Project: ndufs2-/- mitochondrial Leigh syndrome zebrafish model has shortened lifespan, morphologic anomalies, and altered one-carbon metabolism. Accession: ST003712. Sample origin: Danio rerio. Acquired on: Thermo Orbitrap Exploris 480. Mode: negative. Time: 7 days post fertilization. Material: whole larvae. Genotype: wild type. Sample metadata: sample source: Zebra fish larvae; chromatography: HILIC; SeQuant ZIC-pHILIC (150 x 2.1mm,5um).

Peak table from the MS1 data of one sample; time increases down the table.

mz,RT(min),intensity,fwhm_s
251.104,5.11,3.2e5,13
663.215,5.11,1.5e5,17
214.018,5.11,1.1e5,14
115.004,5.13,2.1e6,9
258.008,5.13,4.0e5,13
180.031,5.13,3.2e5,11
888.455,5.13,1.8e5,27
127.040,5.13,1.6e5,16
112.041,5.13,1.3e5,23
185.969,5.13,1.2e5,17
104.044,5.16,3.4e5,10
471.151,5.16,1.9e5,14
170.029,5.16,1.3e5,10
187.109,5.18,9.3e5,11
404.083,5.18,2.0e5,10
292.131,5.18,2.0e5,19
612.410,5.18,1.9e5,27
234.060,5.18,1.7e5,6
213.150,5.18,1.4e5,133
318.026,5.18,1.1e5,9
611.159,5.21,2.9e5,14
169.012,5.21,2.9e5,10
502.062,5.21,1.7e5,17
272.041,5.21,1.3e5,19
633.327,5.21,1.2e5,19
627.133,5.21,1.2e5,13
211.062,5.23,8.4e5,13
464.106,5.23,3.8e5,16
590.181,5.23,2.7e5,17
285.272,5.23,2.6e5,74
486.089,5.23,2.3e5,16
384.149,5.23,1.9e5,11
149.995,5.23,1.6e5,44
97.030,5.23,1.4e5,21
192.042,5.23,1.1e5,16
217.120,5.25,1.7e6,21
529.156,5.25,9.9e5,14
469.135,5.25,4.3e5,13
318.168,5.25,3.7e5,26
92.975,5.25,2.9e5,9
232.548,5.25,2.7e5,14
267.147,5.25,2.4e5,17
435.237,5.25,2.3e5,17
258.045,5.25,2.2e5,11
172.098,5.25,1.5e5,17
458.092,5.25,1.4e5,19
270.041,5.25,1.3e5,10
297.060,5.28,7.1e5,14
220.065,5.28,6.7e5,13
235.061,5.28,6.6e5,16
216.053,5.28,3.3e5,17
164.003,5.28,3.1e5,10
249.092,5.28,2.0e5,21
160.008,5.28,1.8e5,11
523.249,5.28,1.5e5,16
350.075,5.28,1.5e5,13
94.972,5.28,1.3e5,9
180.053,5.30,7.9e5,14
188.093,5.30,1.8e5,10
99.045,5.30,1.5e5,13
235.046,5.30,1.3e5,13
226.084,5.30,1.1e5,13
560.263,5.32,4.0e5,19
192.053,5.32,3.6e5,21
359.194,5.32,3.3e5,19
234.067,5.32,2.0e5,17
575.270,5.32,1.9e5,19
430.232,5.32,1.5e5,21
725.386,5.32,1.4e5,30
278.115,5.32,1.3e5,19
256.046,5.32,1.2e5,20
389.205,5.32,1.2e5,20
164.072,5.35,1.8e6,4
159.030,5.35,5.6e5,10
283.131,5.35,4.0e5,16
187.062,5.35,3.5e5,14
221.094,5.35,3.4e5,10
352.090,5.35,2.9e5,11
283.269,5.35,1.2e5,39
168.060,5.37,1.3e5,21
242.221,5.37,1.2e5,143
498.342,5.40,5.4e5,17
219.081,5.40,4.1e5,11
359.031,5.40,2.1e5,11
163.062,5.40,1.6e5,14
642.421,5.40,1.3e5,29
279.010,5.40,1.3e5,34
465.225,5.40,1.2e5,14
226.997,5.42,1.1e6,6
222.078,5.42,6.6e5,10
190.037,5.42,4.1e5,20
329.184,5.42,3.8e5,14
371.267,5.42,2.1e5,20
210.014,5.42,2.0e5,33
131.072,5.42,2.0e5,17
315.168,5.42,1.8e5,14
223.021,5.42,1.6e5,31
96.970,5.42,1.3e5,43
255.238,5.42,1.2e5,71
217.004,5.44,1.2e6,31
201.088,5.44,4.8e5,9
385.258,5.44,2.2e5,19
319.152,5.44,2.0e5,14
116.929,5.44,1.6e5,10
537.666,5.44,1.5e5,26
400.221,5.47,2.2e5,13
569.252,5.47,1.8e5,14
501.666,5.47,1.2e5,23
533.241,5.47,1.2e5,13
315.072,5.47,1.2e5,9
259.130,5.47,1.1e5,11
246.075,5.49,9.4e5,11
228.994,5.49,5.8e5,11
244.131,5.49,5.7e5,11
258.146,5.49,5.4e5,20
534.784,5.49,3.9e5,17
173.046,5.49,3.6e5,10
262.049,5.49,2.8e5,11
306.084,5.49,2.2e5,10
102.028,5.49,1.6e5,13
351.133,5.49,1.6e5,9
248.976,5.49,1.6e5,11
222.031,5.49,1.4e5,9
147.045,5.51,1.2e6,11
187.109,5.51,1.2e6,11
326.075,5.51,3.9e5,10
212.988,5.51,3.4e5,37
148.063,5.51,2.8e5,10
210.983,5.51,2.8e5,9
85.030,5.51,2.2e5,34
235.119,5.51,1.9e5,13
303.036,5.51,1.6e5,6
168.042,5.51,1.5e5,9
213.125,5.51,1.5e5,20
306.114,5.51,1.4e5,11
321.047,5.51,1.3e5,6
192.067,5.51,1.3e5,11
204.065,5.51,1.2e5,9
213.997,5.51,1.2e5,7
188.057,5.54,6.2e5,11
263.016,5.54,4.5e5,10
249.050,5.54,3.2e5,10
164.075,5.54,2.7e5,9
281.151,5.54,2.4e5,10
304.152,5.54,1.5e5,17
349.077,5.54,1.3e5,16
352.052,5.56,2.3e5,11
236.005,5.59,1.9e6,13
162.940,5.59,4.1e5,10
449.205,5.59,3.3e5,14
274.142,5.59,2.1e5,17
638.314,5.59,1.7e5,16
822.714,5.59,1.6e5,30
330.070,5.59,1.3e5,9
135.032,5.59,1.2e5,14
273.085,5.61,5.3e5,7
102.056,5.61,3.6e5,13
345.178,5.61,2.1e5,14
143.992,5.61,2.1e5,19
179.068,5.61,1.2e5,9
206.975,5.61,1.2e5,6
485.250,5.61,1.2e5,17
819.720,5.61,1.2e5,20
247.167,5.63,2.1e5,9
266.090,5.63,2.1e5,11
159.078,5.63,2.0e5,13
204.000,5.63,1.7e5,11
313.062,5.66,3.1e5,16
168.078,5.66,2.9e5,10
823.048,5.66,2.9e5,14
295.067,5.66,2.8e5,14
166.099,5.66,2.2e5,11
228.065,5.66,1.5e5,11
272.100,5.66,1.3e5,21
823.717,5.66,1.2e5,29
187.025,5.68,1.9e6,13
303.082,5.68,4.7e5,9
402.116,5.68,4.5e5,9
212.091,5.68,4.3e5,23
429.200,5.68,3.9e5,7
253.032,5.68,3.7e5,19
384.106,5.68,3.2e5,7
445.201,5.68,3.1e5,6
226.090,5.68,1.3e5,7
276.103,5.68,1.3e5,10
389.224,5.68,1.2e5,20
142.999,5.71,1.3e6,34
437.215,5.71,1.0e6,6
392.121,5.71,8.5e5,7
154.026,5.71,7.7e5,9
88.041,5.71,4.8e5,17
244.100,5.71,4.3e5,9
300.107,5.71,3.7e5,9
159.030,5.71,3.4e5,9
161.082,5.71,2.9e5,10
254.081,5.71,2.8e5,10
446.227,5.71,2.5e5,9
146.083,5.71,2.3e5,9
235.076,5.71,2.2e5,9
322.078,5.71,1.8e5,9
708.850,5.71,1.6e5,20
1170.114,5.71,1.3e5,34
180.042,5.71,1.1e5,10
322.089,5.71,1.1e5,6
156.991,5.73,2.2e6,100
173.010,5.73,1.4e6,33
205.036,5.73,8.5e5,11
410.131,5.73,5.4e5,7
166.018,5.73,5.1e5,7
190.036,5.73,3.0e5,33
823.383,5.73,2.1e5,26
147.030,5.73,1.9e5,19
262.956,5.73,1.2e5,16
819.386,5.73,1.1e5,23
147.067,5.75,2.7e5,11
949.484,5.75,1.6e5,19
231.099,5.75,1.3e5,9
127.002,5.78,2.1e5,74
210.014,5.78,2.0e5,21
357.251,5.78,1.5e5,17
237.056,5.80,1.3e6,10
190.018,5.80,1.7e5,7
429.137,5.80,1.6e5,13
231.996,5.80,1.2e5,17
263.024,5.82,3.1e5,13
235.046,5.82,2.9e5,10
210.045,5.82,2.5e5,9
173.046,5.82,2.3e5,17
283.029,5.82,2.3e5,19
172.958,5.82,2.0e5,23
716.847,5.82,1.8e5,24
1169.111,5.82,1.7e5,23
216.015,5.82,1.7e5,20
226.013,5.85,5.7e5,33
196.029,5.85,3.4e5,9
181.051,5.85,3.0e5,9
128.011,5.85,1.4e5,9
144.067,5.85,1.4e5,13
184.011,5.87,9.9e5,60
221.067,5.87,7.5e5,17
103.040,5.87,7.4e5,10
111.009,5.87,5.1e5,34
395.131,5.87,3.7e5,9
173.094,5.87,3.3e5,16
602.335,5.87,2.5e5,17
223.021,5.87,2.0e5,19
668.339,5.87,1.8e5,13
201.052,5.87,1.7e5,9
476.742,5.87,1.2e5,13
233.031,5.90,5.8e5,33
178.018,5.90,4.8e5,7
257.071,5.90,1.6e5,10
285.107,5.90,1.5e5,7
377.121,5.90,1.5e5,7
305.024,5.90,1.2e5,13
96.970,5.90,1.1e5,31
142.051,5.92,2.9e5,9
197.049,5.92,2.5e5,11
233.026,5.94,2.5e5,11
283.079,5.94,2.4e5,13
336.031,5.94,2.3e5,7
352.005,5.94,1.7e5,7
205.066,5.94,1.5e5,10
663.215,5.94,1.4e5,16
221.104,5.94,1.3e5,7
151.027,5.97,2.2e6,7
180.053,5.97,1.8e6,10
208.986,5.97,1.0e6,33
130.051,5.97,1.0e6,9
242.079,5.97,8.2e5,11
256.060,5.97,6.0e5,13
197.032,5.97,3.3e5,9
244.131,5.97,2.4e5,11
330.023,5.97,1.9e5,14
389.092,5.97,1.7e5,10
215.104,5.97,1.7e5,13
258.057,5.97,1.7e5,16
588.303,5.97,1.4e5,16
353.085,5.97,1.3e5,6
217.004,5.99,1.7e6,33
232.046,5.99,1.4e6,14
145.015,5.99,9.9e5,6
314.049,5.99,4.0e5,16
150.040,5.99,3.9e5,17
191.020,5.99,3.6e5,30
405.077,5.99,3.2e5,11
235.020,5.99,3.0e5,11
232.033,5.99,2.9e5,14
279.010,5.99,2.0e5,19
421.051,5.99,1.8e5,6
308.032,5.99,1.5e5,13
292.054,5.99,1.5e5,14
83.014,5.99,1.4e5,24
1169.613,5.99,1.4e5,34
374.058,5.99,1.4e5,7
230.115,5.99,1.3e5,9
123.902,5.99,1.2e5,50
682.855,5.99,1.2e5,7
255.229,5.99,1.2e5,34
208.001,6.01,6.7e5,14
301.042,6.01,6.6e5,11
243.063,6.01,4.5e5,13
127.004,6.01,4.1e5,10
89.024,6.01,3.7e5,7
248.020,6.01,3.3e5,14
496.106,6.01,2.3e5,7
209.998,6.01,2.2e5,13
251.104,6.01,1.8e5,10
350.072,6.01,1.7e5,6
126.031,6.01,1.5e5,30
381.033,6.01,1.3e5,10
116.929,6.01,1.2e5,24
133.016,6.04,1.9e6,11
177.041,6.04,1.2e6,7
275.059,6.04,6.6e5,7
339.048,6.04,5.7e5,11
188.062,6.04,2.9e5,11
369.068,6.04,2.3e5,10
376.115,6.04,2.3e5,11
351.057,6.04,1.9e5,9
108.021,6.04,1.5e5,13
192.088,6.04,1.2e5,9
189.058,6.06,1.2e6,11
262.056,6.06,1.0e6,9
258.080,6.06,9.5e5,7
151.040,6.06,6.6e5,11
116.036,6.06,5.2e5,13
201.038,6.06,5.1e5,7
301.092,6.06,4.2e5,9
278.030,6.06,3.5e5,7
352.089,6.06,3.3e5,9
270.976,6.06,3.2e5,9
231.037,6.06,3.1e5,9
135.027,6.06,2.6e5,9
512.080,6.06,2.5e5,9
289.038,6.06,2.3e5,7
240.074,6.06,2.2e5,7
192.999,6.06,2.2e5,9
257.083,6.06,2.0e5,6
263.041,6.06,1.8e5,10
191.050,6.06,1.7e5,7
499.326,6.06,1.6e5,11
240.024,6.06,1.5e5,7
261.047,6.06,1.5e5,6
428.289,6.06,1.4e5,30
227.166,6.06,1.3e5,16
274.062,6.06,1.3e5,6
223.975,6.06,1.3e5,11
392.089,6.06,1.3e5,7
215.030,6.06,1.1e5,9
717.361,6.06,1.1e5,29
171.028,6.09,1.1e6,10
99.008,6.09,6.9e5,7
393.678,6.09,5.1e5,13
788.364,6.09,5.0e5,14
115.021,6.09,3.6e5,11
288.987,6.09,3.2e5,9
321.076,6.09,3.0e5,9
171.015,6.09,2.7e5,9
317.016,6.09,2.1e5,11
300.138,6.09,2.0e5,9
107.037,6.09,1.9e5,10
247.014,6.09,1.8e5,9
485.310,6.09,1.6e5,16
133.032,6.09,1.5e5,11
328.046,6.09,1.5e5,10
916.936,6.09,1.4e5,17
630.848,6.09,1.3e5,14
211.009,6.09,1.3e5,9
383.012,6.09,1.3e5,11
347.114,6.09,1.2e5,14
397.007,6.09,1.1e5,11
375.152,6.11,3.5e5,9
897.436,6.11,1.5e5,10
367.015,6.11,1.4e5,7
213.187,6.11,1.3e5,213
203.020,6.13,2.0e6,9
201.058,6.13,1.3e6,7
94.981,6.13,5.0e5,9
145.051,6.13,3.7e5,23
200.062,6.13,3.3e5,6
278.071,6.13,2.4e5,24
353.120,6.13,1.8e5,6
572.342,6.13,1.7e5,16
207.088,6.13,1.5e5,7
285.086,6.13,1.4e5,13
260.079,6.13,1.3e5,7
158.046,6.13,1.3e5,34
228.994,6.16,2.1e6,11
99.009,6.16,8.0e5,17
210.983,6.16,3.8e5,33
189.077,6.16,3.2e5,10
230.047,6.16,2.9e5,11
217.036,6.16,2.8e5,9
214.066,6.16,2.7e5,9
104.044,6.16,2.3e5,6
223.083,6.16,1.8e5,10
284.123,6.16,1.8e5,7
246.021,6.16,1.4e5,9
157.995,6.16,1.3e5,63
